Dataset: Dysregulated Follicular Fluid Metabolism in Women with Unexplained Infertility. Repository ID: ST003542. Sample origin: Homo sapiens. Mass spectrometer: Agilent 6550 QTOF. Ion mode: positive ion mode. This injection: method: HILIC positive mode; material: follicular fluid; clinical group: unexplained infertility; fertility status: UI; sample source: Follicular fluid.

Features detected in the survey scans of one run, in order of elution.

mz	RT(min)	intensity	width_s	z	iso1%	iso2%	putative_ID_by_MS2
547.352	4.89	1.2e4	34	1	56	-
496.337	4.94	1.3e6	26	1	26	4	LPC 16:0, C24H50NO7P [M+H]+
520.336	4.94	2.9e5	26	1	23	-	LPC 18:2, C26H50NO7P [M+H]+
558.292	4.94	2.2e5	15	1	24	-
562.324	4.94	1.9e5	19	1	23	9
560.307	4.94	1.2e5	19	1	23	-
260.183	4.94	2.1e4	26	1	17	-
265.021	4.94	1.9e4	19	-	-	-
494.319	4.94	1.4e4	33	1	41	-
602.279	4.94	9.2e3	22	-	-	-
534.293	5.01	1.2e6	19	1	25	10
206.980	5.01	3.4e5	15	1	6	13
191.006	5.01	2.5e4	15	-	-	-
618.252	5.01	2.0e4	19	-	-	-
532.276	5.01	1.4e4	19	1	30	-
475.218	5.01	1.3e4	15	-	-	-
482.356	5.01	1.1e4	15	-	-	-
468.304	5.01	1.1e4	26	-	-	-
358.927	5.01	1.1e4	15	-	-	-
577.378	5.01	8.9e3	51	-	-	-
290.844	5.14	1.6e4	26	-	-	-
122.923	5.14	1.2e4	37	-	-	-
635.329	5.14	1.1e4	43	1	35	-
246.168	5.23	7.0e4	18	-	-	-
192.964	5.23	6.2e4	14	-	-	-
450.211	5.23	3.7e4	35	1	20	13
521.248	5.23	1.9e4	38	1	30	16
564.291	5.23	1.6e4	36	1	35	15
493.254	5.23	1.5e4	39	1	29	-
479.297	5.23	1.2e4	61	-	-	-
158.116	5.30	9.3e4	27	1	8	-
196.071	5.30	4.0e4	22	1	10	-
379.174	5.30	3.9e4	36	1	22	12
465.281	5.30	1.7e4	48	1	32	-
408.260	5.30	1.1e4	44	1	33	-
382.246	5.30	1.0e4	48	-	-	-
607.336	5.30	9.6e3	40	1	37	-
678.370	5.30	9.2e3	43	1	41	-
512.345	5.30	8.9e3	18	-	-	-
160.179	5.37	1.5e4	40	-	-	-
349.080	5.37	8.8e3	72	-	-	-
434.237	5.45	4.3e4	40	1	23	-
477.279	5.45	2.3e4	40	1	31	-
548.316	5.45	1.5e4	66	1	32	-
212.849	5.45	1.1e4	36	-	-	-
126.126	5.45	9.0e3	44	-	-	-
522.339	5.45	8.8e3	36	1	44	-
232.152	5.52	1.7e5	18	1	11	-
363.200	5.52	6.9e4	36	1	23	6
394.245	5.52	2.6e4	44	1	25	10
455.297	5.52	2.0e4	47	1	35	12
406.243	5.52	1.9e4	36	1	28	-
591.359	5.52	1.3e4	51	1	40	-
146.164	5.52	1.1e4	36	-	-	-
508.322	5.52	8.9e3	47	1	51	-
144.100	5.60	2.1e5	20	1	8	-
341.219	5.60	6.8e4	33	1	18	6
182.056	5.60	4.4e4	17	-	-	-
350.171	5.60	1.9e4	46	1	21	-
569.375	5.60	1.8e4	33	1	33	-
427.301	5.60	1.6e4	29	1	28	-
319.163	5.60	1.6e4	17	-	-	-
520.323	5.60	1.5e4	30	1	37	-
132.100	5.60	1.4e4	24	-	-	-
526.334	5.60	1.3e4	51	1	32	-
384.260	5.60	1.3e4	39	1	35	-
449.284	5.60	1.3e4	51	1	33	-
307.041	5.60	1.1e4	17	-	-	-
200.185	5.60	1.1e4	43	-	-	-
113.106	5.60	1.0e4	33	-	-	-
640.412	5.60	1.0e4	33	1	43	-
654.427	5.60	9.2e3	42	-	-	-
541.377	5.60	8.9e3	29	1	36	-
196.876	5.60	8.9e3	29	-	-	-
279.134	5.67	3.7e4	41	1	14	-
412.255	5.67	2.9e4	50	1	28	7
111.052	5.67	1.6e4	22	-	-	-
320.161	5.67	1.4e4	41	1	23	-
171.111	5.67	1.3e4	11	-	-	-
512.353	5.67	1.2e4	20	1	32	-
583.391	5.67	1.2e4	33	1	40	-
336.156	5.67	1.2e4	46	1	20	-
166.083	5.67	9.2e3	20	-	-	-
334.176	5.67	9.0e3	46	-	-	-
302.194	5.74	2.4e5	24	1	16	-
282.117	5.74	1.7e4	15	-	-	-
150.076	5.74	1.2e4	15	-	-	-
112.051	5.74	1.1e4	15	-	-	-
118.086	5.78	9.8e6	15	1	6	-
156.041	5.78	7.5e5	19	1	5	7
229.153	5.78	6.6e5	15	1	11	-
235.059	5.78	5.2e4	19	1	10	-
241.152	5.78	3.1e4	19	-	-	-
273.119	5.78	1.7e4	15	-	-	-
121.038	5.78	1.2e4	11	-	-	-
609.276	5.78	1.1e4	15	1	39	-
297.145	5.78	1.0e4	24	-	-	-
249.074	5.78	9.3e3	15	-	-	-
370.413	5.85	3.5e5	12	1	23	-
218.137	5.85	2.7e5	15	-	-	-	C10H20NO4+
296.329	5.85	3.5e4	12	-	-	-
410.443	5.85	1.7e4	15	-	-	-
384.427	5.85	1.3e4	15	-	-	-
140.067	5.92	1.4e6	18	1	5	-
257.145	5.92	2.6e5	18	1	10	-
363.200	5.92	2.4e4	18	-	-	-
251.134	5.92	9.5e3	25	-	-	-
770.845	5.98	1.3e4	44	-	-	-
702.858	6.09	1.4e4	44	-	-	-
974.806	6.09	1.2e4	44	1	20	-
291.069	6.24	8.1e4	16	-	-	-
906.819	6.24	1.3e4	44	1	16	6
226.950	6.31	9.7e4	49	1	3	-
176.064	6.31	2.7e4	20	-	-	-
838.832	6.31	1.4e4	44	1	14	-
498.897	6.31	1.3e4	49	-	-	-
566.884	6.31	1.3e4	44	-	-	-
158.962	6.42	4.9e4	49	-	-	-
634.871	6.42	1.4e4	44	-	-	-
215.098	6.48	4.5e4	21	1	8	-
194.020	6.48	1.3e4	14	-	-	-
520.320	6.48	1.0e4	25	1	36	-
449.284	6.48	9.1e3	25	-	-	-
204.121	6.59	1.1e6	27	1	9	1	C9H18NO4+
164.928	6.59	2.7e4	47	-	-	-
145.048	6.59	1.6e4	23	-	-	-
149.016	6.59	1.2e4	19	-	-	-
226.103	6.66	3.8e4	23	1	9	-
188.174	6.66	3.6e4	25	-	-	-
167.030	6.66	1.9e4	27	-	-	-
186.910	6.66	1.4e4	30	-	-	-
363.202	6.66	1.3e4	37	-	-	-
160.033	6.72	1.5e5	16	1	6	-
162.048	6.72	1.2e5	16	-	-	-
305.111	6.72	7.1e4	27	-	-	-
203.051	6.72	5.4e4	16	-	-	-
376.148	6.72	3.1e4	23	1	17	-
205.066	6.72	1.9e4	16	-	-	-
322.176	6.72	1.9e4	27	-	-	-
182.078	6.72	1.7e4	27	-	-	-
245.184	6.72	1.5e4	20	-	-	-
393.212	6.72	1.3e4	27	-	-	-
379.198	6.72	1.2e4	27	-	-	-
431.190	6.72	1.2e4	23	1	21	-
448.254	6.72	1.1e4	27	1	31	-
350.225	6.72	1.0e4	20	-	-	-
258.130	6.72	9.2e3	25	-	-	-
116.069	6.80	1.2e5	20	1	6	-
320.159	6.80	1.2e5	20	1	16	-
391.196	6.80	9.5e4	20	-	-	-
462.232	6.80	7.5e4	16	-	-	-
440.250	6.80	2.8e4	24	1	24	-
350.171	6.80	2.4e4	60	1	23	-
405.212	6.80	2.3e4	27	1	27	-
434.238	6.80	2.2e4	35	-	-	-
336.156	6.80	1.9e4	31	1	17	-
308.161	6.80	1.9e4	27	-	-	-
476.248	6.80	1.8e4	27	-	-	-
245.072	6.80	1.8e4	20	-	-	-
212.093	6.80	1.8e4	25	-	-	-
383.229	6.80	1.2e4	28	-	-	-
422.240	6.80	1.1e4	38	-	-	-
519.290	6.80	1.1e4	35	-	-	-
454.266	6.80	1.1e4	28	-	-	-
421.208	6.80	1.0e4	27	1	34	-
452.250	6.80	9.9e3	20	-	-	-
493.277	6.80	9.7e3	45	-	-	-
171.148	6.80	9.5e3	25	-	-	-
464.248	6.80	9.3e3	35	-	-	-
235.059	6.86	1.7e5	16	1	9	-
203.148	6.86	9.7e4	16	-	-	-
369.213	6.86	4.8e4	16	1	22	-
298.177	6.86	4.3e4	16	-	-	-
249.074	6.86	2.6e4	20	-	-	-
511.287	6.86	1.7e4	24	-	-	-
333.106	6.86	1.6e4	38	-	-	-
169.984	6.86	1.5e4	12	-	-	-
143.080	6.86	1.3e4	23	-	-	-
424.255	6.86	1.3e4	46	-	-	-
495.291	6.86	1.2e4	24	-	-	-
262.069	6.86	1.0e4	23	-	-	-
525.302	6.86	9.6e3	24	-	-	-
509.307	6.86	9.5e3	31	-	-	-
184.092	6.92	1.2e5	16	1	8	-
276.142	6.92	6.1e4	12	-	-	-
294.152	6.92	3.6e4	12	-	-	-	C12H24NO7+
144.100	6.92	2.6e4	20	-	-	-
125.019	6.92	2.3e4	12	-	-	-
194.115	6.92	1.6e4	24	-	-	-
316.134	6.92	1.5e4	16	-	-	-	C12H23NNaO7+
172.132	6.92	9.6e3	16	-	-	-
162.114	7.00	1.5e7	19	1	18	2
102.090	7.00	1.3e5	20	-	-	-
103.038	7.00	8.4e4	20	-	-	-
323.215	7.00	5.9e4	19	-	-	-
160.132	7.06	9.2e4	16	-	-	-
241.153	7.06	5.3e4	19	1	13	-
132.076	7.11	2.7e6	14	1	4	-
229.153	7.11	1.3e6	14	1	11	1	C11H21N2O3+
114.065	7.11	2.6e4	14	-	-	-
117.090	7.11	2.1e4	48	-	-	-
219.081	7.11	1.7e4	18	-	-	-
197.100	7.11	1.3e4	21	-	-	-
136.047	7.11	9.9e3	14	-	-	-
146.116	7.19	6.2e5	18	-	-	-
158.091	7.19	3.7e4	26	1	9	-
258.142	7.19	1.9e4	14	-	-	-
188.102	7.19	1.6e4	22	-	-	-
310.126	7.19	1.2e4	26	1	18	-
367.147	7.19	1.2e4	18	-	-	-
316.184	7.19	1.2e4	14	-	-	-
175.118	7.24	1.6e6	26	1	6	1	C6H15N4O2+
129.065	7.24	1.3e6	15	-	-	-
118.060	7.24	1.2e5	10	-	-	-
235.059	7.24	1.0e5	15	1	9	3
124.086	7.24	8.3e4	18	1	8	-
118.085	7.24	7.7e4	22	1	6	6	C5H12NO2+
189.158	7.24	6.5e4	22	1	10	-
161.127	7.24	5.9e4	22	-	-	-
189.133	7.24	5.7e4	26	1	9	11
116.069	7.24	4.9e4	22	1	6	-	C5H10NO2+
260.111	7.24	4.6e4	15	-	-	-	C11H18NO6+
212.093	7.24	3.6e4	22	1	11	-
283.130	7.24	3.3e4	22	1	20	-
298.177	7.24	3.1e4	22	1	18	-
278.121	7.24	3.1e4	15	-	-	-
369.213	7.24	3.0e4	26	-	-	-
297.145	7.24	2.9e4	26	1	16	-
279.134	7.24	2.4e4	45	-	-	-
294.098	7.24	2.1e4	10	-	-	-
302.119	7.24	2.0e4	13	-	-	-
312.109	7.24	1.9e4	10	-	-	-
440.250	7.24	1.9e4	26	-	-	-
249.074	7.24	1.8e4	15	-	-	-
354.166	7.24	1.8e4	28	1	22	-
234.131	7.24	1.8e4	10	-	-	-
352.187	7.24	1.7e4	28	1	21	-
326.172	7.24	1.4e4	26	1	24	-
324.192	7.24	1.3e4	26	1	27	-
609.276	7.24	1.3e4	28	1	41	-
423.224	7.24	1.3e4	26	1	29	-
102.127	7.24	1.2e4	44	-	-	-
120.064	7.24	1.2e4	15	-	-	-
255.135	7.24	1.2e4	26	-	-	-
483.292	7.24	1.2e4	50	1	31	-
276.088	7.24	1.1e4	10	-	-	-
397.209	7.24	1.1e4	26	1	28	-
368.182	7.24	1.0e4	28	1	26	-
412.255	7.24	1.0e4	26	1	33	-
275.103	7.24	9.6e3	18	-	-	-
554.328	7.24	9.6e3	45	1	34	-
452.250	7.24	9.3e3	28	1	32	-
395.229	7.24	8.7e3	28	1	29	-
262.127	7.30	6.7e5	10	1	11	-	C11H20NO6+
280.137	7.30	3.4e5	10	1	12	2	C11H22NO7+
130.086	7.30	1.9e5	17	1	5	-
244.116	7.30	9.2e4	10	1	11	-
216.121	7.30	7.1e4	10	1	13	-
170.091	7.35	1.1e6	17	1	7	-	C7H12N3O2+
147.112	7.35	6.5e4	17	-	-	-
111.043	7.35	4.1e4	28	-	-	-
126.101	7.35	3.6e4	15	-	-	-
109.075	7.35	2.7e4	17	-	-	-
102.054	7.35	2.0e4	15	-	-	-
125.070	7.35	9.3e3	17	-	-	-
130.049	7.41	2.3e6	13	1	5	-
147.075	7.41	6.1e5	17	1	6	-
337.169	7.41	4.1e4	10	1	24	-
258.108	7.48	2.4e6	10	1	8	-
104.106	7.48	3.7e5	10	-	-	-
385.173	7.48	3.4e5	9	-	-	-
156.075	7.48	3.0e5	13	1	6	-
110.070	7.48	2.1e5	13	1	5	-
861.402	7.52	9.5e3	9	1	42	-
715.300	7.62	4.5e5	21	1	27	15
953.397	7.62	1.9e5	18	1	40	23
975.380	7.72	8.1e5	21	1	39	26
753.252	7.72	1.3e4	24	1	37	24
176.102	7.72	9.8e3	9	-	-	-
239.107	7.77	1.4e7	35	1	18	8
477.203	7.77	8.3e6	24	1	21	11	C16H37N4O8S2+
499.184	7.77	2.1e6	12	1	19	9
737.282	7.77	1.3e6	13	1	30	18
759.262	7.77	1.3e5	12	1	26	15
221.093	7.77	1.2e5	24	1	9	-	C8H17N2O3S+
131.116	7.77	6.1e4	27	1	6	-
997.359	7.77	5.0e4	9	1	36	24
781.243	7.77	3.4e4	10	-	-	-
481.200	7.77	3.1e4	24	1	14	-
237.088	7.77	2.8e4	31	-	-	-
515.155	7.77	2.6e4	13	1	19	18	C16H36KN4O8S2+
195.078	7.77	2.4e4	27	-	-	-
157.132	7.77	1.9e4	16	-	-	-
152.036	7.77	1.8e4	27	-	-	-
547.259	7.77	1.6e4	15	-	-	-
243.105	7.77	1.3e4	27	-	-	-
192.054	7.77	1.1e4	24	-	-	-
261.086	7.83	2.3e6	19	1	9	4
351.204	7.83	2.1e5	12	1	16	5
277.060	7.83	1.6e5	17	1	9	10
413.215	7.83	1.2e5	17	-	-	-
394.172	7.83	1.0e5	19	1	17	6
283.067	7.83	8.5e4	17	1	10	4
490.203	7.83	8.2e4	12	1	17	-
385.208	7.83	6.9e4	15	1	17	6
521.164	7.83	6.4e4	15	1	19	11
354.202	7.83	3.1e4	19	1	18	-
450.190	7.83	2.6e4	17	1	25	11
543.146	7.83	2.3e4	12	-	-	-
589.300	7.83	1.4e4	12	1	31	-
298.177	7.83	1.2e4	17	-	-	-
467.215	7.83	1.2e4	12	-	-	-
371.193	7.83	1.1e4	19	-	-	-
461.169	7.83	1.1e4	17	-	-	-
369.213	7.83	1.1e4	20	1	26	-
521.223	7.83	1.0e4	12	-	-	-
399.223	7.83	9.8e3	15	-	-	-
847.372	7.83	9.7e3	17	1	46	60
175.118	7.88	4.6e5	48	1	7	-
234.095	7.88	1.7e5	13	-	-	-
162.111	7.88	1.1e5	33	1	8	-
170.091	7.88	7.2e4	30	-	-	-
473.156	7.88	7.2e4	16	1	18	10
223.073	7.88	6.8e4	48	-	-	-
216.085	7.88	3.6e4	17	-	-	-
252.106	7.88	3.4e4	17	1	10	-
189.133	7.88	1.7e4	41	-	-	-
124.086	7.88	1.4e4	44	-	-	-
159.074	7.88	1.3e4	23	-	-	-
158.090	7.88	1.2e4	51	-	-	-
326.120	7.88	1.2e4	33	1	15	-
188.090	7.88	1.1e4	16	-	-	-
344.131	7.88	9.8e3	34	1	17	-
132.075	7.88	8.9e3	31	-	-	-
156.075	7.93	4.5e5	34	1	6	-
110.070	7.93	3.1e5	34	1	5	-
365.200	7.93	1.7e4	13	1	25	11
130.093	7.93	1.7e4	31	-	-	-
147.111	7.93	1.6e4	59	-	-	-
248.111	7.93	1.2e4	13	-	-	-
266.121	7.93	1.2e4	13	-	-	-
309.128	8.00	1.4e6	17	1	11	2
291.117	8.00	4.3e5	17	1	11	2
273.106	8.00	3.6e5	17	1	11	-
225.086	8.00	9.4e4	17	1	12	-
208.059	8.00	5.7e4	17	1	10	-
141.064	8.00	5.5e4	17	1	7	-
171.076	8.00	3.3e4	16	-	-	-
238.070	8.00	2.5e4	17	-	-	-
256.079	8.00	2.3e4	17	1	11	-
331.109	8.00	1.7e4	13	-	-	-
255.096	8.00	1.3e4	17	-	-	-
220.079	8.05	4.0e4	21	-	-	-
229.116	8.05	2.6e4	21	-	-	-
264.105	8.10	2.7e4	17	-	-	-
282.115	8.10	1.9e4	17	-	-	-
116.069	8.10	1.9e4	64	1	8	18
202.069	8.10	1.6e4	21	-	-	-
246.094	8.10	9.8e3	17	-	-	-
250.089	8.28	1.8e4	18	-	-	-
259.090	8.28	1.4e4	21	-	-	-
295.111	8.28	1.4e4	14	-	-	-
277.100	8.28	9.1e3	21	-	-	-
275.158	8.28	8.8e3	11	-	-	-
218.112	8.40	1.3e6	14	1	8	-
130.049	8.40	2.9e5	70	1	5	-
147.075	8.40	2.4e5	14	1	6	1
201.086	8.40	2.0e5	14	-	-	-
184.059	8.40	4.7e4	14	1	11	-
456.208	8.40	2.7e4	11	-	-	-
157.059	8.40	2.5e4	14	-	-	-
200.101	8.40	2.2e4	14	-	-	-
457.202	8.40	1.4e4	11	-	-	-
183.075	8.40	1.3e4	14	-	-	-
323.178	8.40	9.0e3	18	-	-	-
169.058	8.40	8.8e3	35	-	-	-
337.170	8.46	6.8e5	14	1	14	2
295.147	8.46	6.4e4	25	1	13	-
217.127	8.46	2.6e4	14	-	-	-
293.179	8.46	2.6e4	14	1	12	-
173.138	8.46	2.1e4	14	-	-	-
114.090	8.46	1.0e4	14	-	-	-
220.116	8.64	5.9e5	34	1	9	1
242.098	8.64	1.3e5	41	1	10	2
202.105	8.64	6.0e4	42	1	9	-
184.095	8.64	3.2e4	38	1	9	-
291.153	8.64	1.9e4	14	1	12	-
269.122	8.71	1.8e4	15	-	-	-
318.127	8.96	3.8e5	19	1	13	2
332.143	8.96	2.4e5	19	1	14	2
288.153	8.96	6.7e4	19	1	13	-
198.085	8.96	4.7e4	23	1	10	-
300.117	8.96	3.8e4	23	1	14	3
238.116	8.96	3.7e4	23	-	-	-
154.096	8.96	3.5e4	23	1	8	-
274.137	8.96	1.4e4	23	-	-	-
256.127	8.96	1.2e4	23	-	-	-
190.095	8.96	9.4e3	23	-	-	-
282.107	8.96	9.3e3	23	-	-	-
241.029	9.09	4.0e4	20	1	7	9
